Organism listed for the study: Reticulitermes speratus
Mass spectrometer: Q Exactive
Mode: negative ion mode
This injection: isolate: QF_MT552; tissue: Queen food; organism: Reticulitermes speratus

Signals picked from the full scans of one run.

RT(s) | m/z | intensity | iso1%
722 | 226.918 | 1.3e4 | -
724 | 299.259 | 2.3e4 | -
724 | 407.189 | 1.8e4 | -
724 | 278.987 | 1.6e4 | -
724 | 289.130 | 1.4e4 | -
724 | 333.156 | 1.2e4 | -
724 | 348.870 | 1.1e4 | -
726 | 281.854 | 1.4e4 | -
726 | 292.897 | 1.4e4 | -
726 | 336.880 | 1.4e4 | -
726 | 224.965 | 1.4e4 | -
726 | 325.862 | 1.2e4 | -
726 | 277.904 | 1.2e4 | -
726 | 257.959 | 1.1e4 | -
728 | 550.800 | 1.8e4 | -
728 | 425.328 | 1.7e4 | -
728 | 455.788 | 1.4e4 | -
728 | 298.924 | 1.2e4 | -
728 | 238.957 | 1.1e4 | -
730 | 277.877 | 1.5e4 | -
732 | 376.891 | 1.7e4 | -
732 | 269.212 | 1.6e4 | -
732 | 361.011 | 1.1e4 | -
732 | 387.203 | 1.1e4 | -
733 | 274.937 | 1.4e4 | -
735 | 369.878 | 1.2e4 | -
737 | 292.958 | 2.2e4 | -
737 | 313.165 | 1.8e4 | -
737 | 254.976 | 1.3e4 | -
737 | 251.148 | 1.3e4 | -
737 | 273.135 | 1.3e4 | -
737 | 387.876 | 1.3e4 | -
737 | 434.166 | 1.2e4 | -
737 | 264.030 | 1.2e4 | -
739 | 328.904 | 1.6e4 | -
741 | 421.842 | 2.3e4 | -
741 | 265.851 | 1.8e4 | -
743 | 471.267 | 3.0e4 | -
743 | 257.212 | 2.4e4 | -
743 | 230.956 | 1.6e4 | -
745 | 419.302 | 2.1e4 | -
745 | 371.901 | 1.6e4 | -
745 | 344.866 | 1.4e4 | -
745 | 299.114 | 1.2e4 | -
746 | 390.871 | 9.7e4 | -
746 | 320.865 | 9.7e4 | -
746 | 525.809 | 8.0e4 | -
746 | 346.864 | 7.7e4 | -
746 | 496.791 | 7.2e4 | -
746 | 266.968 | 6.5e4 | -
746 | 338.874 | 6.5e4 | -
746 | 232.931 | 6.4e4 | -
746 | 274.859 | 5.6e4 | -
746 | 503.782 | 5.4e4 | -
746 | 378.779 | 4.5e4 | -
746 | 229.937 | 4.1e4 | -
746 | 304.870 | 3.8e4 | -
746 | 290.854 | 3.8e4 | -
746 | 237.930 | 3.8e4 | -
746 | 324.859 | 3.7e4 | -
746 | 334.880 | 2.3e4 | -
746 | 317.848 | 1.4e4 | -
746 | 336.880 | 1.3e4 | -
746 | 493.820 | 1.2e4 | -
746 | 237.924 | 1.2e4 | -
749 | 310.858 | 2.0e4 | -
749 | 302.899 | 1.3e4 | -
749 | 469.832 | 1.2e4 | -
751 | 245.103 | 1.5e4 | -
751 | 232.897 | 1.1e4 | -
755 | 305.927 | 1.4e4 | -
757 | 382.875 | 2.0e4 | -
757 | 231.871 | 1.4e4 | -
757 | 328.984 | 1.2e4 | -
759 | 342.008 | 1.8e4 | -
759 | 419.193 | 1.7e4 | -
760 | 529.803 | 9.6e4 | -
760 | 346.864 | 3.7e4 | -
760 | 351.868 | 1.9e4 | -
763 | 299.259 | 2.7e4 | -
763 | 469.139 | 1.3e4 | -
763 | 290.934 | 1.1e4 | -
765 | 336.859 | 2.0e4 | -
765 | 299.150 | 1.7e4 | -
767 | 349.868 | 1.8e4 | -
767 | 335.925 | 1.7e4 | -
771 | 297.827 | 1.5e4 | -
771 | 471.832 | 1.5e4 | -
771 | 337.953 | 1.5e4 | -
771 | 249.971 | 1.2e4 | -
773 | 434.894 | 1.2e4 | -
773 | 468.818 | 1.2e4 | -
773 | 359.172 | 1.2e4 | -
775 | 271.228 | 2.8e4 | -
775 | 480.172 | 1.5e4 | -
775 | 337.889 | 1.3e4 | -
777 | 480.991 | 1.5e4 | -
777 | 413.328 | 1.3e4 | -
777 | 323.910 | 1.3e4 | -
777 | 301.129 | 1.2e4 | -
777 | 277.937 | 1.2e4 | -
779 | 375.276 | 2.8e4 | -
779 | 360.882 | 1.6e4 | -
779 | 486.074 | 1.6e4 | -
779 | 313.130 | 1.2e4 | -
781 | 425.328 | 1.7e4 | -
781 | 357.156 | 1.4e4 | -
783 | 273.098 | 1.6e4 | -
783 | 327.181 | 1.3e4 | -
783 | 259.082 | 1.3e4 | -
783 | 279.857 | 1.2e4 | -
785 | 331.249 | 1.7e4 | -
785 | 262.858 | 1.4e4 | -
785 | 328.843 | 1.3e4 | -
785 | 354.836 | 1.1e4 | -
786 | 298.156 | 1.2e4 | -
789 | 242.976 | 1.6e4 | -
789 | 343.894 | 1.3e4 | -
790 | 269.212 | 2.2e4 | -
790 | 312.913 | 1.8e4 | -
790 | 337.863 | 1.6e4 | -
790 | 298.247 | 1.4e4 | -
793 | 299.259 | 2.7e4 | -
795 | 449.847 | 1.6e4 | -
795 | 504.804 | 1.3e4 | -
795 | 423.837 | 1.2e4 | -
797 | 302.899 | 1.5e4 | -
799 | 343.140 | 1.4e4 | -
799 | 317.848 | 1.2e4 | -
803 | 230.986 | 1.9e4 | -
803 | 262.912 | 1.7e4 | -
803 | 359.871 | 1.7e4 | -
803 | 405.865 | 1.4e4 | -
803 | 310.858 | 1.3e4 | -
803 | 401.182 | 1.2e4 | -
803 | 283.913 | 1.2e4 | -
805 | 239.059 | 1.5e4 | -
805 | 277.904 | 1.4e4 | -
807 | 500.785 | 9.4e4 | -
807 | 529.803 | 6.7e4 | -
807 | 465.787 | 5.6e4 | -
807 | 507.799 | 5.3e4 | -
807 | 509.798 | 4.3e4 | -
807 | 505.803 | 2.1e4 | -
807 | 407.862 | 1.8e4 | -
807 | 354.835 | 1.5e4 | -
807 | 437.849 | 1.4e4 | -
807 | 479.803 | 1.4e4 | -
807 | 344.866 | 1.2e4 | -
809 | 269.212 | 1.5e4 | -
809 | 379.840 | 1.5e4 | -
811 | 513.311 | 4.3e4 | -
811 | 325.863 | 1.9e4 | -
811 | 351.868 | 1.7e4 | -
811 | 249.971 | 1.6e4 | -
811 | 385.834 | 1.6e4 | -
811 | 231.006 | 1.5e4 | -
811 | 278.853 | 1.4e4 | -
811 | 455.788 | 1.3e4 | -
815 | 540.332 | 2.0e4 | -
815 | 349.868 | 1.5e4 | -
817 | 566.348 | 2.3e4 | -
817 | 341.196 | 1.5e4 | -
819 | 534.136 | 1.9e4 | -
819 | 590.097 | 1.3e4 | -
819 | 382.001 | 1.2e4 | -
821 | 592.093 | 9.2e4 | 26
821 | 514.149 | 7.8e4 | 23
821 | 389.213 | 5.8e4 | 27
821 | 442.167 | 5.0e4 | -
821 | 467.191 | 4.8e4 | -
821 | 596.088 | 3.2e4 | -
821 | 530.123 | 3.0e4 | -
821 | 591.096 | 2.3e4 | -
821 | 792.900 | 2.1e4 | -
821 | 345.156 | 1.9e4 | -
821 | 546.088 | 1.6e4 | -
821 | 447.224 | 1.4e4 | -
821 | 361.151 | 1.3e4 | -
821 | 243.087 | 1.1e4 | -
823 | 347.244 | 9.5e4 | 19
823 | 576.120 | 8.1e4 | 27
823 | 560.142 | 6.2e4 | 41
823 | 436.133 | 2.7e4 | -
823 | 239.129 | 2.0e4 | -
823 | 485.196 | 1.9e4 | -
823 | 257.103 | 1.8e4 | -
823 | 329.161 | 1.7e4 | -
823 | 283.119 | 1.7e4 | -
823 | 375.167 | 1.6e4 | -
823 | 357.156 | 1.5e4 | -
823 | 459.334 | 1.4e4 | -
823 | 259.119 | 1.4e4 | -
823 | 255.087 | 1.4e4 | -
823 | 434.166 | 1.4e4 | -
825 | 463.152 | 2.9e4 | -
825 | 310.931 | 1.3e4 | -
827 | 249.150 | 1.3e4 | -
829 | 271.007 | 2.2e4 | -
829 | 283.929 | 1.2e4 | -
829 | 392.870 | 1.2e4 | -
829 | 493.820 | 1.2e4 | -
831 | 317.161 | 1.7e4 | -
831 | 302.899 | 1.6e4 | -
831 | 372.902 | 1.6e4 | -
831 | 363.956 | 1.5e4 | -
831 | 335.863 | 1.3e4 | -
831 | 342.052 | 1.3e4 | -
831 | 371.841 | 1.1e4 | -
835 | 266.952 | 2.3e4 | -
835 | 321.872 | 1.2e4 | -
835 | 459.224 | 1.2e4 | -
837 | 257.212 | 2.3e4 | -
837 | 237.907 | 1.6e4 | -
837 | 434.860 | 1.2e4 | -
839 | 308.906 | 1.4e4 | -
841 | 447.334 | 3.7e4 | -
841 | 391.888 | 2.8e4 | -
841 | 382.875 | 1.5e4 | -
843 | 469.782 | 5.5e4 | -
843 | 294.947 | 2.8e4 | -
843 | 656.718 | 2.0e4 | -
843 | 265.851 | 1.5e4 | -
843 | 471.832 | 1.2e4 | -
843 | 267.910 | 1.2e4 | -
843 | 242.887 | 1.1e4 | -
843 | 299.882 | 1.1e4 | -
843 | 339.877 | 1.1e4 | -
845 | 496.158 | 2.1e4 | -
845 | 466.835 | 1.7e4 | -
845 | 457.836 | 1.4e4 | -
845 | 299.114 | 1.4e4 | -
845 | 389.182 | 1.2e4 | -
849 | 478.295 | 6.9e4 | -
849 | 271.228 | 1.7e4 | -
849 | 453.859 | 1.4e4 | -
849 | 265.148 | 1.3e4 | -
849 | 337.863 | 1.3e4 | -
849 | 349.868 | 1.2e4 | -
851 | 288.937 | 7.6e4 | -
853 | 341.049 | 9.2e4 | -
853 | 396.992 | 6.5e4 | -
853 | 409.333 | 3.8e4 | -
853 | 257.954 | 3.6e4 | -
853 | 366.887 | 3.5e4 | -
853 | 455.787 | 3.2e4 | -
853 | 328.904 | 2.5e4 | -
853 | 248.900 | 2.3e4 | -
853 | 231.087 | 2.3e4 | -
855 | 357.192 | 1.2e4 | -
855 | 425.328 | 1.2e4 | -
855 | 340.891 | 1.1e4 | -
856 | 414.323 | 4.0e4 | -
856 | 363.891 | 2.3e4 | -
856 | 331.140 | 1.8e4 | -
856 | 343.894 | 1.4e4 | -
856 | 387.876 | 1.2e4 | -
858 | 327.878 | 4.0e4 | -
858 | 436.816 | 2.9e4 | -
858 | 417.287 | 1.9e4 | -
858 | 325.862 | 1.6e4 | -
858 | 367.909 | 1.2e4 | -
860 | 299.002 | 5.4e4 | -
860 | 407.862 | 1.5e4 | -
860 | 698.913 | 1.4e4 | -
862 | 321.211 | 9.6e4 | -
862 | 439.815 | 1.8e4 | -
862 | 337.917 | 1.6e4 | -
862 | 336.859 | 1.4e4 | -
864 | 465.787 | 4.3e4 | -
864 | 327.181 | 1.7e4 | -
864 | 317.848 | 1.6e4 | -
864 | 290.934 | 1.5e4 | -
864 | 254.976 | 1.4e4 | -
864 | 346.802 | 1.3e4 | -
864 | 425.864 | 1.1e4 | -
864 | 385.835 | 1.1e4 | -
866 | 500.785 | 9.3e4 | -
866 | 320.865 | 3.1e4 | -
866 | 419.986 | 2.4e4 | -
866 | 479.804 | 1.4e4 | -
866 | 265.851 | 1.4e4 | -
866 | 466.835 | 1.2e4 | -
869 | 369.861 | 2.7e4 | -
869 | 375.844 | 2.2e4 | -
869 | 521.215 | 1.9e4 | -
869 | 382.875 | 1.8e4 | -
869 | 309.921 | 1.7e4 | -
869 | 792.900 | 1.3e4 | -
869 | 354.836 | 1.2e4 | -
871 | 566.348 | 8.0e4 | 32
871 | 363.956 | 1.7e4 | -
871 | 315.145 | 1.3e4 | -
871 | 336.880 | 1.1e4 | -
873 | 335.862 | 1.6e4 | -
875 | 375.167 | 2.0e4 | -
875 | 405.865 | 1.5e4 | -
875 | 369.302 | 1.2e4 | -
875 | 378.981 | 1.1e4 | -
877 | 421.842 | 2.2e4 | -
877 | 469.139 | 1.7e4 | -
877 | 276.907 | 1.5e4 | -
877 | 240.902 | 1.5e4 | -
879 | 465.787 | 5.6e4 | -
879 | 249.971 | 2.1e4 | -
879 | 299.150 | 1.6e4 | -
879 | 471.832 | 1.6e4 | -
879 | 226.966 | 1.5e4 | -
879 | 274.937 | 1.3e4 | -
879 | 344.866 | 1.2e4 | -
879 | 275.150 | 1.2e4 | -
879 | 232.925 | 1.2e4 | -
881 | 384.276 | 3.4e4 | -
881 | 337.953 | 1.5e4 | -
881 | 301.130 | 1.4e4 | -
883 | 500.786 | 9.8e4 | -
883 | 529.803 | 6.7e4 | -
883 | 295.905 | 6.4e4 | -
883 | 379.937 | 4.0e4 | -
883 | 557.835 | 3.1e4 | -
883 | 502.780 | 3.0e4 | -
883 | 525.809 | 2.8e4 | -
883 | 452.845 | 1.4e4 | -
883 | 297.827 | 1.2e4 | -
883 | 373.151 | 1.2e4 | -
885 | 409.308 | 6.5e4 | -
887 | 359.871 | 1.3e4 | -
889 | 277.904 | 1.5e4 | -
889 | 382.001 | 1.2e4 | -
891 | 271.228 | 9.5e4 | -
891 | 254.939 | 1.5e4 | -
893 | 288.928 | 1.3e4 | -
895 | 527.375 | 4.4e4 | -
895 | 271.119 | 1.4e4 | -
895 | 313.130 | 1.1e4 | -
897 | 507.799 | 9.2e4 | -
897 | 390.871 | 8.0e4 | -
897 | 489.279 | 3.0e4 | -
899 | 275.880 | 4.6e4 | -
899 | 317.880 | 4.2e4 | -
899 | 498.787 | 3.2e4 | -
899 | 369.844 | 3.1e4 | -
899 | 305.861 | 3.0e4 | -
899 | 317.966 | 2.8e4 | -
899 | 344.979 | 2.5e4 | -
899 | 308.858 | 2.4e4 | -
899 | 357.155 | 2.1e4 | -
902 | 423.837 | 1.2e4 | -
904 | 285.135 | 1.3e4 | -
904 | 323.910 | 1.2e4 | -
906 | 285.208 | 1.6e4 | -
906 | 260.902 | 1.5e4 | -
906 | 385.835 | 1.3e4 | -
906 | 289.130 | 1.2e4 | -
906 | 277.877 | 1.1e4 | -
908 | 480.991 | 1.5e4 | -
908 | 550.800 | 1.5e4 | -
910 | 299.150 | 1.3e4 | -
910 | 359.871 | 1.2e4 | -
912 | 407.863 | 1.5e4 | -
912 | 312.913 | 1.2e4 | -
914 | 250.982 | 9.4e4 | -
914 | 356.831 | 7.5e4 | -
914 | 239.949 | 6.8e4 | -
914 | 346.865 | 6.7e4 | -
914 | 420.842 | 6.4e4 | -
914 | 266.968 | 6.0e4 | -
914 | 320.865 | 6.0e4 | -
914 | 351.868 | 5.3e4 | -
914 | 416.847 | 4.6e4 | -
914 | 274.859 | 4.4e4 | -
914 | 299.919 | 4.0e4 | -
914 | 229.937 | 3.6e4 | -
914 | 479.804 | 3.1e4 | -
914 | 246.864 | 2.7e4 | -
914 | 466.835 | 2.7e4 | -
914 | 359.974 | 2.6e4 | -
914 | 314.851 | 2.1e4 | -
914 | 358.811 | 1.8e4 | -
914 | 475.988 | 1.3e4 | -
916 | 341.270 | 1.4e4 | -
921 | 434.166 | 1.6e4 | -
921 | 521.215 | 1.5e4 | -
921 | 237.924 | 1.2e4 | -
921 | 381.879 | 1.2e4 | -
921 | 290.934 | 1.1e4 | -
923 | 273.098 | 1.4e4 | -
923 | 333.156 | 1.3e4 | -
925 | 306.859 | 8.4e4 | -
925 | 494.792 | 8.1e4 | -
925 | 471.785 | 7.3e4 | -
925 | 351.868 | 7.3e4 | -
925 | 232.931 | 7.1e4 | 18
925 | 337.863 | 7.1e4 | -
925 | 505.804 | 6.8e4 | -
925 | 340.860 | 6.4e4 | -
925 | 320.864 | 5.6e4 | -
925 | 342.855 | 5.5e4 | -
925 | 366.870 | 5.5e4 | -
925 | 346.864 | 5.5e4 | -
